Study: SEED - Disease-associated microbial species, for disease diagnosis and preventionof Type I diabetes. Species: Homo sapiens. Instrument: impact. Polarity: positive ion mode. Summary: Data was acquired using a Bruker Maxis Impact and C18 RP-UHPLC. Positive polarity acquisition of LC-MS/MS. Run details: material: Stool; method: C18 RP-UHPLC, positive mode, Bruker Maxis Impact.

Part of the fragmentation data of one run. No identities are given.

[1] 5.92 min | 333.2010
major (above 50% of base peak): 149.058. moderate (15-50%): 333.199; 331.181; 105.032. minor (below 15%): 247.083; 150.059; 229.072; 95.083; 109.100; 107.083; 245.066; 119.083; 151.067; 261.096.

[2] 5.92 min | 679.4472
major (above 50% of base peak): 679.449. moderate (15-50%): 365.131; 337.101. minor (below 15%): 677.427; 365.223; 366.133; 338.104; 677.381; 363.116; 365.187; 367.204; 335.215; 369.193; 363.207.

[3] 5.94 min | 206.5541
major (above 50% of base peak): 105.032; 197.009; 178.999. moderate (15-50%): 95.048; 160.989. minor (below 15%): 77.037; 117.000; 198.013; 106.034; 56.965.

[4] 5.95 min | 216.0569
major (above 50% of base peak): 105.032; 197.010; 178.999. moderate (15-50%): 160.988. minor (below 15%): 95.047; 77.037; 117.000; 198.013; 184.002; 106.035; 165.989.

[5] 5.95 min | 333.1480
major (above 50% of base peak): 149.058. moderate (15-50%): 105.032. minor (below 15%): 150.061; 215.020; 197.009; 106.035.

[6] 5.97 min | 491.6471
major (above 50% of base peak): 334.091; 149.057. moderate (15-50%): 105.032; 475.098; 371.074. minor (below 15%): 335.094; 215.019; 476.101; 389.084; 285.060; 197.009; 267.050; 150.061; 178.999.

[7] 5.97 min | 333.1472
major (above 50% of base peak): 149.057. moderate (15-50%): 105.032. minor (below 15%): 150.061; 215.019; 197.009; 106.035.

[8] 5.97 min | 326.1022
major (above 50% of base peak): 149.057; 105.032. minor (below 15%): 199.041; 150.062; 225.057; 106.035; 181.032; 303.066; 95.047; 207.046.

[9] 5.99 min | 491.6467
major (above 50% of base peak): 334.091; 149.057. moderate (15-50%): 105.032; 475.098; 371.074. minor (below 15%): 335.094; 215.019; 389.084; 476.101; 285.060; 197.009; 267.050; 150.061; 178.999.

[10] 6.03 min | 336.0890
major (above 50% of base peak): 105.032; 149.057; 215.019. moderate (15-50%): 197.009; 178.999; 150.061. minor (below 15%): 160.989; 106.035; 285.059; 151.063; 267.049; 95.047; 216.022; 77.037.

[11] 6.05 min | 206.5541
major (above 50% of base peak): 105.032; 197.009. moderate (15-50%): 178.999; 160.989; 95.047; 77.037. minor (below 15%): 198.011; 84.958; 106.036; 117.000; 180.004.

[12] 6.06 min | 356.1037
major (above 50% of base peak): 149.058; 105.032. moderate (15-50%): 215.019; 197.009. minor (below 15%): 311.078; 285.061; 337.202; 179.000; 267.050; 160.988; 150.061; 106.036; 163.027.

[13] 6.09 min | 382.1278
major (above 50% of base peak): 382.130; 357.245. moderate (15-50%): 149.057; 373.219; 245.065; 355.212; 358.244; 379.241; 339.228; 95.085. minor (below 15%): 105.032; 125.093; 145.098; 105.065.

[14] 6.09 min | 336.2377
major (above 50% of base peak): 105.032; 149.058; 215.020. moderate (15-50%): 197.009; 178.999; 150.060; 247.082; 231.086. minor (below 15%): 151.063; 285.060; 109.101; 229.070; 95.084; 106.035.

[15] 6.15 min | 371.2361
major (above 50% of base peak): 149.058; 245.066; 125.094; 263.076. moderate (15-50%): 97.098; 189.108; 227.057; 371.236; 107.083; 355.206; 127.109; 109.099; 105.033; 369.255.

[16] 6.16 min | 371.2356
major (above 50% of base peak): 149.057; 245.065. moderate (15-50%): 227.055; 263.076; 125.094; 355.210; 369.254; 97.098; 105.032; 189.110; 107.082; 83.083; 171.099; 215.021.

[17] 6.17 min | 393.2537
major (above 50% of base peak): 393.253. moderate (15-50%): 391.235; 373.220; 355.208. minor (below 15%): 149.057; 263.075; 247.082; 245.064; 337.198; 277.099; 105.031; 233.074; 243.089; 309.171.

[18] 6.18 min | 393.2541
major (above 50% of base peak): 393.255. moderate (15-50%): 373.219; 391.237; 355.211. minor (below 15%): 263.078; 247.084; 261.096; 245.066; 95.083; 229.069; 165.054; 105.032; 121.028; 134.095.

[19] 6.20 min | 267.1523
major (above 50% of base peak): 267.152. moderate (15-50%): 249.141. minor (below 15%): 215.018; 125.021; 197.009; 265.136; 139.036; 178.999; 250.148; 158.189; 195.096; 91.053; 203.052; 109.098.

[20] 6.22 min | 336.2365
major (above 50% of base peak): 105.031; 149.057; 215.019; 247.082; 150.061. moderate (15-50%): 95.084; 233.066; 261.098; 197.008; 229.073; 81.068; 178.999; 123.115; 213.074.

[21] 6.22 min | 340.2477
major (above 50% of base peak): 338.103. moderate (15-50%): 105.031; 163.071. minor (below 15%): 338.233; 340.248; 95.082; 197.011; 245.067; 227.053; 331.170; 105.070; 233.066; 217.075; 221.069.

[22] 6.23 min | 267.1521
major (above 50% of base peak): 267.152. moderate (15-50%): 249.143. minor (below 15%): 197.010; 215.020; 265.143; 158.187; 178.998; 105.032; 109.098; 107.083; 165.039; 249.061; 105.067; 135.079.

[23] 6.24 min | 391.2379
major (above 50% of base peak): 391.237. minor (below 15%): 233.068; 149.056; 389.221; 245.064; 247.081; 367.170; 215.054; 349.162; 263.075; 229.070; 95.082; 259.080; 209.045.

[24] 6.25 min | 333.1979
major (above 50% of base peak): 149.057. moderate (15-50%): 105.032; 150.061. minor (below 15%): 333.198; 247.080; 215.018; 197.008; 229.069.

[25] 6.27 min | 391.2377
major (above 50% of base peak): 391.238. moderate (15-50%): 149.057. minor (below 15%): 233.065; 389.225; 215.056; 247.082; 245.066; 229.074; 367.173; 349.156; 163.070; 133.097; 353.192; 149.095.

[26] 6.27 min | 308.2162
major (above 50% of base peak): 192.135; 164.104. moderate (15-50%): 288.190. minor (below 15%): 290.207; 107.083; 193.139; 178.120; 293.206; 122.058; 165.107; 262.213; 245.066; 109.063; 247.079.

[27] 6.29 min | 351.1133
major (above 50% of base peak): 351.114. minor (below 15%): 247.082; 349.193; 229.070; 311.179; 215.055; 151.111; 329.194; 93.067; 349.228; 121.098; 135.113; 277.211; 197.007.

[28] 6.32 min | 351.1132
major (above 50% of base peak): 351.113. minor (below 15%): 311.182; 329.193; 105.033; 349.190; 247.078; 109.098; 151.107; 217.070; 95.046; 245.067; 131.085; 119.083; 165.121.

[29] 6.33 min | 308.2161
major (above 50% of base peak): 193.119; 164.103; 192.135. minor (below 15%): 194.121; 178.118; 270.178; 123.041; 290.202; 306.198; 166.118; 262.216; 292.222; 207.134; 147.114.

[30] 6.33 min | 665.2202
major (above 50% of base peak): 351.113; 337.098. moderate (15-50%): 352.117. minor (below 15%): 338.101.

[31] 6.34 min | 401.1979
major (above 50% of base peak): 401.198. moderate (15-50%): 345.137; 149.056. minor (below 15%): 399.298; 215.018; 311.180; 105.031; 271.068; 329.193; 289.075; 197.007; 155.072; 163.074; 330.196.

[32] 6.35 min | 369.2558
major (above 50% of base peak): 151.109. moderate (15-50%): 277.210; 193.119; 95.048; 133.099; 165.126; 161.129; 95.083; 81.069; 329.194; 369.255; 147.115; 107.083; 179.140.

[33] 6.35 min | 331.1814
major (above 50% of base peak): 149.057. moderate (15-50%): 105.031; 163.072; 119.047; 331.182. minor (below 15%): 150.060; 164.077; 329.191; 311.185.

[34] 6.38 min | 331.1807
major (above 50% of base peak): 149.057. moderate (15-50%): 105.031; 331.181; 163.072. minor (below 15%): 119.045; 150.060; 311.184; 106.034.

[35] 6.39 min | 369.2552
major (above 50% of base peak): 151.110; 277.211. moderate (15-50%): 193.118; 165.124; 95.048; 81.031; 133.099; 147.115; 93.067; 105.067; 249.217; 369.254; 231.206; 95.082.

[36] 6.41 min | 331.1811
major (above 50% of base peak): 149.057. moderate (15-50%): 105.031; 331.182. minor (below 15%): 150.059; 311.182; 329.195; 95.082; 163.072.

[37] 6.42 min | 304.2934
major (above 50% of base peak): 212.233; 304.294; 91.052. minor (below 15%): 213.237; 92.055.

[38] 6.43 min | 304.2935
major (above 50% of base peak): 91.052; 212.233; 304.294. minor (below 15%): 213.237; 92.055.

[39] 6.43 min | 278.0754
major (above 50% of base peak): 105.032; 215.018; 197.008. moderate (15-50%): 178.997; 163.024; 149.055; 145.013; 181.035. minor (below 15%): 95.047; 137.011; 113.057; 233.029; 160.987; 267.052.

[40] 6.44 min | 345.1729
major (above 50% of base peak): 345.173. moderate (15-50%): 105.031; 289.113; 163.071; 233.048. minor (below 15%): 215.043; 247.078; 290.109; 158.993; 95.082; 227.054; 223.067.

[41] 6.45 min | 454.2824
major (above 50% of base peak): 313.268. moderate (15-50%): 314.272; 405.152; 282.275. minor (below 15%): 451.294; 451.253; 369.186; 423.167; 387.141; 452.296; 452.259; 406.157; 351.176; 107.083.

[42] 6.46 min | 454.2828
major (above 50% of base peak): 313.268. moderate (15-50%): 314.270. minor (below 15%): 369.184; 405.151; 451.287; 282.273; 423.158; 351.178; 365.155; 95.084; 133.096; 155.005; 452.267; 406.155.

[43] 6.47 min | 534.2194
major (above 50% of base peak): 531.350. moderate (15-50%): 532.355; 531.282; 149.057. minor (below 15%): 125.094; 337.095; 227.121; 343.197; 415.271; 267.152; 333.201; 261.101; 233.074; 347.170.

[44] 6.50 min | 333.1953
major (above 50% of base peak): 149.056. moderate (15-50%): 105.031. minor (below 15%): 150.059; 333.195; 331.189.

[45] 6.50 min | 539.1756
major (above 50% of base peak): 539.177; 537.322. moderate (15-50%): 536.319; 227.126; 153.088. minor (below 15%): 337.092; 275.197; 135.115; 537.247; 293.212; 245.133; 261.104; 427.231; 229.069.

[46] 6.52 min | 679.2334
major (above 50% of base peak): 337.097; 365.127. moderate (15-50%): 338.100. minor (below 15%): 366.131; 335.182.

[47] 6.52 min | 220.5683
major (above 50% of base peak): 215.018; 197.008; 105.032. moderate (15-50%): 178.997; 160.985. minor (below 15%): 95.046; 216.022; 77.037; 106.034; 116.997; 56.964; 150.977; 202.012; 179.999.

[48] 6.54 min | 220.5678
major (above 50% of base peak): 215.017; 105.032; 197.008. moderate (15-50%): 178.998; 160.987. minor (below 15%): 95.046; 77.036; 216.022; 106.035; 116.996.

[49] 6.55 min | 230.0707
major (above 50% of base peak): 215.017; 105.031; 197.007. moderate (15-50%): 178.997; 160.986. minor (below 15%): 95.046; 77.037; 116.997; 216.021; 106.035; 198.012.

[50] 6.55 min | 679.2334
major (above 50% of base peak): 337.097; 365.127. moderate (15-50%): 338.100; 366.131. minor (below 15%): 335.182; 353.191.

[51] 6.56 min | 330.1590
major (above 50% of base peak): 149.056; 105.031. moderate (15-50%): 215.018. minor (below 15%): 197.009; 178.997; 163.071; 150.062; 160.987; 283.117; 106.034; 81.069; 95.047; 109.100; 217.074.

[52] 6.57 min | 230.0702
major (above 50% of base peak): 215.018; 197.008; 105.031. moderate (15-50%): 178.998; 160.988. minor (below 15%): 95.047; 77.036; 216.020.

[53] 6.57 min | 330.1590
major (above 50% of base peak): 149.056; 105.031. moderate (15-50%): 215.018; 197.008. minor (below 15%): 178.996; 81.067; 163.071; 95.083; 295.076; 77.037; 283.114; 255.050; 199.063; 91.054.

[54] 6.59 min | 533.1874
major (above 50% of base peak): 105.031; 503.126; 163.072; 531.347; 362.119. moderate (15-50%): 504.127. minor (below 15%): 215.018; 399.101; 521.137; 164.075; 197.007; 530.337; 505.127; 178.999.

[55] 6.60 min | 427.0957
major (above 50% of base peak): 105.031; 215.018; 197.006; 427.096. moderate (15-50%): 163.070; 419.165; 365.127; 178.996; 425.210; 160.988. minor (below 15%): 401.156; 201.144; 355.204; 399.100.

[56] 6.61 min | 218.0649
major (above 50% of base peak): 215.018; 105.030; 197.007. moderate (15-50%): 178.998; 160.988; 95.047. minor (below 15%): 77.037; 213.077; 216.022; 116.996; 199.059; 130.044; 183.998; 150.979.

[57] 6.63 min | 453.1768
major (above 50% of base peak): 453.177. moderate (15-50%): 155.066. minor (below 15%): 450.243; 451.255; 163.129; 145.118; 451.290; 149.057; 317.187; 217.103; 111.040; 157.083; 331.145; 173.077.

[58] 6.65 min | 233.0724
major (above 50% of base peak): 215.017; 197.007; 105.031. moderate (15-50%): 178.997; 160.986. minor (below 15%): 95.047; 216.021; 77.037; 106.034; 231.084; 180.000.

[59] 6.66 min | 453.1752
major (above 50% of base peak): 453.175. moderate (15-50%): 155.067. minor (below 15%): 163.129; 331.142; 145.119; 157.082; 317.189; 173.076; 217.100; 313.154; 111.040; 89.057; 105.031; 451.294.

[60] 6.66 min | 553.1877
major (above 50% of base peak): 149.056. moderate (15-50%): 553.188. minor (below 15%): 105.030; 150.059; 193.081; 333.086.

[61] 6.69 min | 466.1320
major (above 50% of base peak): 295.065; 105.030. moderate (15-50%): 215.016; 149.056; 311.035; 163.024; 163.071; 427.093; 181.034; 285.056; 197.006; 399.098. minor (below 15%): 178.997; 293.026.

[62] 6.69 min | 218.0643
major (above 50% of base peak): 215.017; 105.031; 197.007. moderate (15-50%): 178.997; 160.987. minor (below 15%): 150.981; 77.037; 95.046; 216.020; 116.999; 106.035; 168.990.

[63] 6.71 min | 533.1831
major (above 50% of base peak): 163.070; 105.030; 503.121; 362.116. moderate (15-50%): 399.099; 301.100; 521.130; 504.124. minor (below 15%): 381.089; 215.016; 164.074; 400.102; 363.119; 522.135.

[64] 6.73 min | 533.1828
major (above 50% of base peak): 163.070; 105.030; 503.120; 362.116; 399.098. moderate (15-50%): 301.100; 521.131; 504.124. minor (below 15%): 381.089; 215.016; 164.074; 400.102; 363.119; 522.133.

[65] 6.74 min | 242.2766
major (above 50% of base peak): 215.016; 197.006; 105.030. moderate (15-50%): 178.995; 160.985. minor (below 15%): 95.045; 77.037; 216.021; 233.026; 242.278; 179.998; 106.033; 198.007; 163.070.

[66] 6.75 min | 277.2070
major (above 50% of base peak): 215.018; 197.006. moderate (15-50%): 178.996; 93.067; 105.066; 107.081. minor (below 15%): 151.103; 133.096; 105.030; 81.030; 119.082; 81.067; 91.052; 199.039.

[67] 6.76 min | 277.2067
major (above 50% of base peak): 215.015; 197.006. moderate (15-50%): 178.998; 81.067; 93.067; 160.985; 81.030; 107.081; 79.052; 277.208. minor (below 15%): 105.066; 95.082; 91.051; 133.098.

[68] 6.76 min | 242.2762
major (above 50% of base peak): 215.015; 105.031; 197.007. moderate (15-50%): 178.996; 160.985. minor (below 15%): 95.046; 242.275; 106.031; 198.012; 216.018; 239.027; 163.072; 77.037; 116.995.

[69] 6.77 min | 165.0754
major (above 50% of base peak): 105.031. moderate (15-50%): 95.046; 77.036. minor (below 15%): 106.035.

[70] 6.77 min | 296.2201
major (above 50% of base peak): 215.015; 151.107. moderate (15-50%): 197.006; 81.030; 95.045; 165.122; 178.996; 133.097; 277.208; 109.097; 81.068; 79.051; 107.082; 95.083.

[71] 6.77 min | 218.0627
major (above 50% of base peak): 215.015; 105.032; 197.006. moderate (15-50%): 178.996; 160.985. minor (below 15%): 95.046; 77.037; 116.998; 150.976; 216.020; 106.034; 202.008.

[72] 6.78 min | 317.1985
major (above 50% of base peak): 149.055; 105.030. minor (below 15%): 150.058; 317.199; 106.033.

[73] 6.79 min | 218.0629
major (above 50% of base peak): 215.016; 105.031; 197.006. moderate (15-50%): 178.997; 160.987. minor (below 15%): 95.046; 77.036; 150.979; 116.997; 216.019; 211.026; 146.993; 165.992; 106.033.

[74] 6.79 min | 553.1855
major (above 50% of base peak): 553.184. moderate (15-50%): 333.084. minor (below 15%): 431.154; 163.069; 551.304; 551.640; 105.030; 334.086; 550.311; 133.081; 432.157; 89.057; 193.117; 549.963.

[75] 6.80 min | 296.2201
major (above 50% of base peak): 151.107; 215.016; 165.122; 81.031; 197.006. moderate (15-50%): 133.097; 95.046; 81.067; 93.065; 105.065; 107.082; 178.996; 79.052; 277.207.

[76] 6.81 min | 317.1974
major (above 50% of base peak): 149.055. moderate (15-50%): 105.029. minor (below 15%): 150.058; 106.034; 317.199.

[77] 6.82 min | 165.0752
major (above 50% of base peak): 105.031. moderate (15-50%): 95.046; 77.036. minor (below 15%): 106.035.

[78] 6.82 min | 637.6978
major (above 50% of base peak): 337.193. moderate (15-50%): 355.204; 133.081; 338.196; 319.184; 177.106. minor (below 15%): 144.073; 89.056; 247.197; 451.214; 635.410; 166.085; 373.212; 365.124.

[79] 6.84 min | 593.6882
major (above 50% of base peak): 133.085; 177.111; 89.058; 407.200; 247.204; 451.226. moderate (15-50%): 144.076; 495.252; 291.229; 121.064; 591.401; 166.089; 221.137; 363.176.

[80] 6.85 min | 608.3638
major (above 50% of base peak): 605.416. moderate (15-50%): 606.419; 133.085; 177.111; 89.059; 247.203; 144.076; 451.225. minor (below 15%): 407.200; 166.089; 291.229; 495.252; 121.064; 188.103.

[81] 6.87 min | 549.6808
major (above 50% of base peak): 133.089; 89.062; 407.213; 177.116; 247.212; 451.241; 547.378; 121.067. moderate (15-50%): 495.268; 144.081; 291.239; 363.185; 166.095; 147.084.

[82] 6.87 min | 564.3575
major (above 50% of base peak): 561.410; 561.501. moderate (15-50%): 562.414; 562.504; 133.089. minor (below 15%): 89.062; 177.117; 247.212; 451.240; 407.214; 121.068; 144.081; 495.268; 543.489.

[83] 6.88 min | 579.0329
major (above 50% of base peak): 133.089; 89.062; 177.117; 451.241; 144.081; 247.212; 407.214. moderate (15-50%): 121.068; 495.268; 166.095; 291.238; 577.348; 147.084; 221.144.

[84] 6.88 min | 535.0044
major (above 50% of base peak): 133.089; 89.062; 451.241; 247.212; 407.214. moderate (15-50%): 177.116; 121.068; 495.269; 144.081; 147.084; 363.184; 291.238; 533.360; 165.095.

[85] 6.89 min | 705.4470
major (above 50% of base peak): 705.446. minor (below 15%): 133.091; 702.437; 247.215; 702.941; 177.119; 89.063; 291.242; 144.082; 451.246; 407.218; 365.149; 703.444; 166.097.

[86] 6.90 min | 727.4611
major (above 50% of base peak): 727.461. minor (below 15%): 133.091; 247.215; 724.452; 724.958; 291.242; 177.119; 144.082; 89.063; 166.097; 451.246; 725.460; 407.218; 495.274.

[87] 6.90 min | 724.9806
major (above 50% of base peak): 133.090; 247.215; 291.242; 177.119; 89.063. moderate (15-50%): 144.083; 451.246; 166.097; 407.217; 121.069; 495.274; 188.110; 221.147; 721.494.

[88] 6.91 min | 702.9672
major (above 50% of base peak): 133.091; 247.215; 177.119; 291.243; 89.063. moderate (15-50%): 144.082; 166.097; 451.245; 407.219; 495.273; 121.069; 188.110; 221.146; 165.097.

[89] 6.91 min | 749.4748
major (above 50% of base peak): 749.475. minor (below 15%): 133.091; 746.972; 247.215; 746.465; 291.243; 177.119; 144.083; 89.063; 451.245; 166.097; 747.482; 407.218; 495.273.

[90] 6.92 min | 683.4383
major (above 50% of base peak): 683.437. minor (below 15%): 680.429; 133.092; 680.931; 247.216; 177.120; 144.083; 89.063; 291.244; 681.433; 451.249; 166.098; 407.221; 495.276.

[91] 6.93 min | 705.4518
major (above 50% of base peak): 705.452. minor (below 15%): 702.442; 133.091; 702.946; 247.216; 144.083; 177.119; 291.243; 451.248; 89.063; 166.098; 407.221; 703.449; 495.276.
